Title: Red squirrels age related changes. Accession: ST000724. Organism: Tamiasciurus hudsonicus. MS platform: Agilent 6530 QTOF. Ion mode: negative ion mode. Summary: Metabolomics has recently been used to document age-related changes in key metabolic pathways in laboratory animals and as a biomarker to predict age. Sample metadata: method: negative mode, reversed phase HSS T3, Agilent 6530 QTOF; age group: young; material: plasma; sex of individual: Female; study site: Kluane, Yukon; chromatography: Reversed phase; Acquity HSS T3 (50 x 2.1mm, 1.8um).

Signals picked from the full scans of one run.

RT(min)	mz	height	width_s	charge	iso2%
20.42	521.198	1.4e3	5	1	-
20.43	271.191	4.6e3	4	1	-
20.45	257.132	5.5e3	5	1	41
20.46	315.198	4.1e3	5	1	-
20.47	134.864	1.7e3	5	-	-
20.48	239.165	1.7e3	5	1	-
20.48	265.852	1.3e3	15	-	-
20.49	511.283	1.4e3	6	-	-
20.51	475.306	5.8e3	5	1	-
20.53	465.212	4.8e3	4	1	-
20.53	455.183	1.9e3	5	-	-
20.53	433.200	1.8e3	3	1	-
20.53	612.317	3.6e3	5	1	-
20.53	379.219	3.0e3	4	-	-
20.53	549.235	2.1e3	7	1	-
20.54	134.890	3.0e3	6	-	-
20.54	246.075	1.9e3	34	2	-
20.54	217.865	1.4e3	29	-	-
20.54	533.206	1.3e3	3	-	-
20.55	311.222	1.7e3	6	-	-
20.56	279.866	1.4e3	10	-	-
20.58	247.083	1.5e3	6	-	-
20.58	241.181	1.2e3	5	-	-
20.58	180.973	2.8e3	154	-	-
20.59	443.257	6.2e3	5	1	38
20.60	521.276	2.4e3	5	1	-
20.60	623.379	1.5e3	5	1	-
20.62	651.375	1.7e3	5	1	-
20.62	431.337	1.5e3	4	1	-
20.63	317.212	5.8e3	5	1	-
20.63	243.196	1.3e3	6	-	-
20.63	293.180	3.4e3	10	-	-
20.63	221.946	2.8e3	440	-	-
20.63	535.254	2.0e3	6	1	-
20.64	425.130	1.4e3	4	-	-
20.65	426.134	5.7e3	5	1	-
20.65	427.143	1.8e3	4	-	-
20.68	242.945	2.2e3	49	-	-
20.68	551.251	4.2e3	5	1	12
20.69	248.963	1.3e3	4	-	-
20.71	315.247	1.3e3	6	-	-
20.73	279.867	1.4e3	29	-	-
20.80	441.209	1.4e3	5	-	-
20.82	315.197	6.8e3	5	1	-
20.82	289.122	1.2e3	43	-	-
20.83	257.212	2.4e3	4	-	-
20.83	444.332	1.8e3	5	1	-
20.84	345.099	3.8e3	5	1	-
20.85	253.181	4.0e3	4	1	-
20.85	247.082	1.5e3	32	-	-
20.86	412.211	2.3e3	5	1	-
20.88	402.184	1.2e3	4	-	-
20.88	351.231	3.3e3	4	1	30
20.88	383.241	2.5e3	4	-	-
20.89	365.233	4.1e3	4	1	-
20.91	535.256	3.5e3	13	1	-
20.92	313.238	1.9e3	15	1	-
20.94	293.209	2.3e3	5	1	-
20.94	379.249	1.5e3	4	-	-
20.94	385.206	1.5e3	4	-	-
20.96	445.296	5.5e3	4	1	-
20.96	283.191	1.3e3	4	-	-
20.96	481.273	1.2e3	5	-	-
20.97	457.207	2.0e3	9	-	-
20.98	329.232	1.5e3	6	-	-
20.98	470.287	1.2e3	5	-	-
20.99	498.285	1.6e3	5	-	-
21.00	190.928	1.4e3	20	-	-
21.01	519.261	2.1e3	5	1	-
21.02	313.181	7.3e3	4	1	-
21.02	241.181	3.8e3	4	1	-
21.03	269.210	1.2e3	5	-	-
21.03	313.234	4.7e3	6	1	-
21.04	163.897	2.9e3	153	-	-
21.04	355.212	2.8e3	4	1	-
21.06	365.231	1.7e3	5	-	-
21.07	102.956	2.6e3	148	-	-
21.09	361.223	6.3e3	5	1	-
21.10	913.476	2.7e3	5	1	16
21.11	376.226	6.3e3	5	-	-
21.11	144.923	6.0e3	98	-	-
21.11	473.276	1.5e3	4	1	-
21.12	379.248	8.0e3	3	1	-
21.12	129.936	1.6e3	72	-	-
21.14	173.926	1.8e3	73	-	-
21.15	229.181	2.1e3	4	-	-
21.16	467.225	1.8e3	5	-	-
21.19	435.125	6.1e3	5	1	9
21.20	610.303	2.5e3	4	1	-
21.20	381.231	1.6e3	5	-	-
21.22	385.200	3.4e3	6	1	14
21.22	453.190	1.4e3	6	-	-
21.22	363.217	1.3e3	6	-	-
21.23	269.212	4.8e3	7	1	-
21.23	331.192	1.7e3	4	-	-
21.25	379.250	3.8e3	5	1	-
21.25	305.180	2.1e3	4	-	-
21.26	491.257	1.3e3	3	-	-
21.27	452.281	6.8e3	4	1	7
21.27	488.257	6.1e3	4	1	38
21.27	535.255	4.5e3	10	1	-
21.27	593.369	3.3e3	5	1	26
21.27	114.056	1.2e3	5	-	-
21.28	584.356	5.0e3	5	1	-
21.28	405.266	1.2e3	4	1	-
21.29	241.180	1.6e3	5	-	-
21.29	375.201	1.5e3	4	-	-
21.29	415.185	1.4e3	3	-	-
21.29	383.241	4.8e3	4	-	-
21.29	307.189	3.2e3	4	1	-
21.29	333.206	2.7e3	5	-	-
21.29	373.214	2.4e3	3	-	-
21.29	376.223	1.5e3	3	-	-
21.29	574.326	1.2e3	5	1	36
21.30	229.181	6.9e3	4	1	-
21.30	451.233	1.2e3	3	-	-
21.31	387.310	3.0e3	4	1	-
21.31	247.082	1.2e3	29	-	-
21.32	297.158	2.5e3	6	-	-
21.34	293.212	1.6e3	4	-	-
21.34	415.316	2.1e3	4	-	-
21.36	145.926	1.8e3	38	-	-
21.36	509.277	1.5e3	5	1	-
21.37	266.151	6.8e3	18	-	-
21.39	207.836	1.8e3	24	-	-
21.39	405.265	3.3e3	5	1	-
21.40	205.839	2.3e3	25	-	-
21.40	333.137	2.3e3	19	1	-
21.40	233.862	1.3e3	33	-	-
21.40	279.867	1.2e3	25	-	-
21.41	267.148	3.4e3	21	-	-
21.41	502.273	1.8e3	4	-	-
21.42	536.299	2.4e3	5	1	-
21.44	269.212	3.4e3	4	-	-
21.44	593.368	2.8e3	4	1	-
21.45	363.216	3.9e3	4	-	-
21.45	331.205	2.7e3	4	-	-
21.45	339.216	1.9e3	8	-	-
21.45	307.207	1.4e3	4	-	-
21.46	339.213	2.0e3	8	-	-
21.46	267.191	1.6e3	4	-	-
21.47	164.926	2.2e3	31	-	-
21.47	496.302	2.1e3	4	1	-
21.49	163.897	2.9e3	34	-	-
21.52	391.281	1.7e3	10	-	-
21.53	637.358	2.5e3	4	1	-
21.53	165.895	1.4e3	31	-	-
21.53	201.889	1.3e3	33	-	-
21.54	272.231	3.1e3	3	1	-
21.54	387.239	2.7e3	3	1	-
21.54	283.228	2.2e3	5	1	-
21.54	511.292	1.3e3	4	-	-
21.54	469.363	3.9e3	3	1	-
21.54	317.211	2.0e3	6	1	-
21.55	375.238	4.0e3	4	-	-
21.55	276.160	3.0e3	5	1	-
21.55	343.230	2.5e3	3	-	-
21.56	383.185	3.5e3	4	1	-
21.56	536.299	3.2e3	4	1	-
21.56	136.892	1.9e3	56	-	-
21.56	410.196	1.7e3	7	2	-
21.56	373.156	1.5e3	4	-	-
21.57	269.212	3.7e3	4	1	-
21.58	775.389	2.9e3	8	1	15
21.59	423.274	2.4e3	9	1	-
21.59	347.225	1.4e3	5	-	-
21.59	363.215	4.8e3	4	1	-
21.59	243.196	4.0e3	3	-	-
21.59	331.206	3.1e3	3	1	47
21.59	477.320	2.3e3	4	1	-
21.59	353.195	2.0e3	3	-	-
21.59	465.272	1.7e3	6	-	-
21.59	431.201	1.6e3	5	-	-
21.59	467.295	1.4e3	4	-	-
21.59	455.243	1.2e3	3	-	-
21.60	293.212	4.9e3	4	1	-
21.61	405.265	3.0e3	4	-	-
21.62	381.250	1.5e3	4	-	-
21.63	555.426	4.6e3	4	1	-
21.64	335.223	2.7e3	9	-	-
21.64	580.288	6.0e3	4	1	10
21.64	570.258	2.6e3	3	-	-
21.64	648.274	1.8e3	3	1	-
21.64	452.280	1.8e3	3	-	-
21.64	453.275	1.3e3	4	-	-
21.65	173.926	2.9e3	30	-	-
21.65	129.937	1.9e3	34	-	-
21.65	584.232	1.6e3	4	1	-
21.66	484.306	6.9e3	4	1	-
21.66	132.942	1.5e3	29	-	-
21.66	465.279	1.5e3	5	-	-
21.66	474.276	1.5e3	4	-	-
21.67	475.290	1.7e3	5	1	-
21.67	455.248	1.2e3	4	1	-
21.68	586.315	3.4e3	4	1	-
21.68	378.273	1.7e3	6	-	-
21.69	561.225	3.3e3	4	-	-
21.69	639.241	2.0e3	4	1	-
21.69	393.265	1.3e3	14	-	-
21.69	539.243	7.5e3	2	-	-
21.69	293.210	2.8e3	3	-	-
21.69	541.244	2.6e3	3	-	-
21.69	603.191	2.6e3	3	1	23
21.69	317.212	2.1e3	4	-	-
21.70	375.240	4.2e3	4	-	-
21.70	453.267	1.2e3	3	-	-
21.71	630.303	5.4e3	4	1	-
21.71	359.224	4.1e3	4	1	-
21.71	828.540	2.7e3	3	1	23
21.71	996.582	2.1e3	3	1	-
21.71	634.245	2.1e3	3	-	-
21.71	620.276	1.9e3	4	1	53
21.71	698.290	1.5e3	3	1	-
21.72	269.212	3.0e3	4	1	-
21.72	481.285	2.8e3	4	-	-
21.72	804.540	2.3e3	3	1	-
21.72	405.264	2.1e3	5	1	-
21.72	299.148	1.5e3	7	-	-
21.73	606.303	6.0e3	4	1	11
21.73	277.145	3.0e3	3	-	-
21.73	674.292	1.8e3	4	-	-
21.73	610.246	1.8e3	5	1	27
21.73	498.267	1.7e3	4	-	-
21.73	299.152	1.5e3	11	-	-
21.74	381.174	3.6e3	3	1	-
21.74	596.275	2.4e3	4	-	-
21.74	467.305	2.4e3	4	1	-
21.74	478.292	1.3e3	5	-	-
21.74	192.928	1.2e3	32	-	-
21.74	223.170	1.8e3	3	-	-
21.75	381.258	2.0e3	6	-	-
21.75	542.252	1.3e3	6	-	-
21.76	433.297	3.8e3	9	1	-
21.76	119.908	2.5e3	34	-	-
21.77	407.280	3.9e3	8	1	-
21.78	299.224	4.6e3	3	1	-
21.79	344.225	2.9e3	4	-	-
21.79	365.142	1.3e3	10	-	-
21.81	134.893	4.1e3	108	-	-
21.82	211.170	1.9e3	3	-	-
21.82	623.376	1.2e3	3	-	-
21.83	355.202	4.9e3	4	-	-
21.83	446.230	3.1e3	4	-	-
21.83	433.219	2.2e3	6	1	-
21.83	380.168	1.9e3	4	-	-
21.83	327.042	1.6e3	5	-	-
21.83	477.314	1.4e3	7	-	-
21.83	356.213	1.2e3	4	-	-
21.83	487.303	1.2e3	14	-	-
21.83	198.930	1.2e3	8	-	-
21.84	365.229	6.4e3	5	1	-
21.84	333.219	6.3e3	9	1	61
21.84	355.205	6.1e3	4	-	-
21.84	293.248	5.8e3	3	1	-
21.84	576.287	3.7e3	4	1	-
21.84	551.297	3.7e3	3	-	-
21.84	387.217	3.3e3	4	1	-
21.84	403.135	3.3e3	4	-	-
21.84	102.955	2.7e3	6	-	-
21.84	117.929	2.6e3	41	-	-
21.84	358.059	2.5e3	3	-	-
21.84	248.961	2.3e3	37	-	-
21.84	740.486	2.3e3	2	-	-
21.84	479.296	2.0e3	7	-	-
21.84	705.457	2.0e3	3	1	-
21.84	393.105	1.9e3	3	-	-
21.84	110.976	1.9e3	48	-	-
21.84	654.306	1.9e3	3	-	-
21.84	619.281	1.8e3	3	-	-
21.84	297.398	1.8e3	4	-	-
21.84	637.470	1.7e3	2	-	-
21.84	366.094	1.6e3	4	-	-
21.84	402.149	1.5e3	3	-	-
21.84	396.213	1.4e3	5	-	-
21.84	773.454	1.4e3	3	-	-
21.84	198.932	1.3e3	6	-	-
21.84	471.123	1.3e3	3	-	-
21.84	327.112	1.3e3	2	-	-
21.84	489.316	7.2e3	3	1	-
21.84	311.203	7.1e3	2	1	-
21.84	365.232	6.4e3	7	1	-
21.84	550.313	5.8e3	3	-	-
21.84	329.126	5.3e3	4	-	-
21.84	331.226	4.4e3	8	-	-
21.84	362.010	4.3e3	3	-	-
21.84	373.216	4.1e3	2	-	-
21.84	557.441	4.0e3	3	1	-
21.84	360.015	4.0e3	3	-	-
21.84	356.061	3.5e3	3	-	-
21.84	325.116	3.5e3	3	-	-
21.84	557.309	3.1e3	4	-	-
21.84	381.260	2.8e3	3	1	-
21.84	655.444	2.8e3	3	-	-
21.84	295.159	2.6e3	3	-	-
21.84	643.488	2.5e3	3	-	-
21.84	450.268	2.4e3	4	-	-
21.84	309.170	2.1e3	6	-	-
21.84	283.227	1.8e3	6	-	-
21.84	531.444	1.7e3	4	-	-
21.84	339.076	1.6e3	3	-	-
21.84	467.307	1.6e3	5	-	-
21.84	376.204	1.6e3	7	-	-
21.84	118.927	1.4e3	11	-	-
21.84	316.079	1.4e3	3	-	-
21.84	193.857	1.3e3	3	-	-
21.84	191.860	1.3e3	3	-	-
21.84	364.009	1.3e3	3	-	-
21.84	836.537	1.2e3	4	-	-
21.84	325.043	1.2e3	4	-	-
21.85	854.555	5.8e3	2	1	-
21.85	501.275	4.7e3	4	-	-
21.85	784.474	4.2e3	4	1	-
21.85	895.557	2.9e3	2	-	-
21.85	556.321	2.7e3	2	-	-
21.85	347.103	2.6e3	6	-	-
21.85	455.248	1.6e3	6	-	-
21.85	519.400	1.3e3	4	1	-
21.85	372.125	1.3e3	4	-	-
21.85	774.453	1.2e3	3	-	-
21.86	698.290	4.0e3	4	-	-
21.86	498.268	3.5e3	4	-	-
21.86	419.164	2.9e3	2	-	-
21.86	285.243	2.8e3	6	-	-
21.86	583.360	2.2e3	2	-	-
21.86	688.262	2.1e3	3	1	34
21.86	723.425	2.0e3	3	1	29
21.86	314.120	1.9e3	5	-	-
21.86	58.998	1.7e3	3	-	-
21.86	594.302	1.4e3	3	-	-
21.87	502.292	7.4e3	4	-	-
21.87	620.274	6.5e3	4	1	36
21.87	634.246	6.4e3	3	1	15
21.87	328.099	5.3e3	6	-	-
21.87	648.262	5.2e3	3	1	-
21.87	516.286	2.4e3	4	-	-
21.87	692.273	1.8e3	3	1	-
21.87	284.226	1.7e3	4	-	-
21.87	848.541	1.4e3	5	1	-
21.87	766.280	1.4e3	3	-	-
21.87	409.267	1.4e3	9	-	-
21.88	814.558	7.2e3	3	1	-
21.88	429.298	6.2e3	3	1	-
21.88	243.196	4.0e3	3	-	-
21.88	497.291	1.4e3	2	-	-
21.88	882.543	1.2e3	3	-	-
21.89	991.580	2.9e3	3	1	-
21.89	411.070	2.4e3	3	-	-
21.89	373.236	2.3e3	3	-	-
21.89	449.153	2.3e3	3	1	-
21.89	598.276	1.5e3	9	-	-
21.89	790.557	5.2e3	3	1	-
21.89	596.275	3.2e3	3	-	-
21.89	739.413	2.5e3	3	-	-
21.89	962.503	1.3e3	3	1	-
21.90	610.246	6.1e3	5	1	-
21.90	478.294	5.4e3	5	-	-
21.90	967.579	4.7e3	3	1	17
21.90	624.261	4.4e3	4	1	15
21.90	858.529	2.2e3	4	-	-
21.90	824.543	1.6e3	3	1	-
21.90	807.506	1.3e3	3	1	-
21.90	797.475	1.3e3	2	-	-
21.91	938.505	4.2e3	4	1	23
21.91	743.273	3.5e3	3	1	-
21.91	852.470	3.2e3	3	1	-
21.91	928.478	2.9e3	4	-	-
21.91	697.424	2.0e3	5	1	-
21.91	930.479	1.5e3	4	1	-
21.91	269.211	1.4e3	8	-	-
21.92	195.811	5.0e3	2	-	-
21.92	197.808	4.9e3	2	-	-
21.92	838.333	4.2e3	3	-	-
21.92	475.131	3.4e3	4	-	-
21.92	839.348	3.2e3	3	1	-
21.92	845.376	3.1e3	4	1	-
21.92	417.175	2.9e3	4	-	-
21.92	494.107	2.8e3	3	1	-
21.92	517.113	2.1e3	4	1	-
21.92	155.866	1.9e3	4	-	-
21.92	512.093	1.5e3	3	-	-
21.92	305.182	1.3e3	4	-	-
21.93	531.135	3.9e3	4	1	17
21.93	507.146	3.3e3	4	1	-
21.93	503.074	2.6e3	3	-	-
21.93	153.869	2.6e3	3	-	-
21.93	505.077	2.6e3	3	-	-
21.93	835.351	2.1e3	3	1	66
21.93	534.094	1.6e3	4	-	-
21.93	857.339	1.4e3	3	1	60
21.93	536.094	1.4e3	4	-	-
21.93	297.398	1.4e3	4	-	-
21.94	513.175	4.4e3	5	1	-
21.94	749.428	4.2e3	3	-	-
21.94	506.127	4.2e3	5	-	-
21.94	771.411	2.3e3	3	1	-
21.94	525.134	1.8e3	5	1	55
21.94	462.179	1.3e3	4	-	-
21.94	287.223	1.3e3	4	-	-
21.94	155.107	4.8e3	3	-	-
21.94	385.215	4.3e3	4	1	33
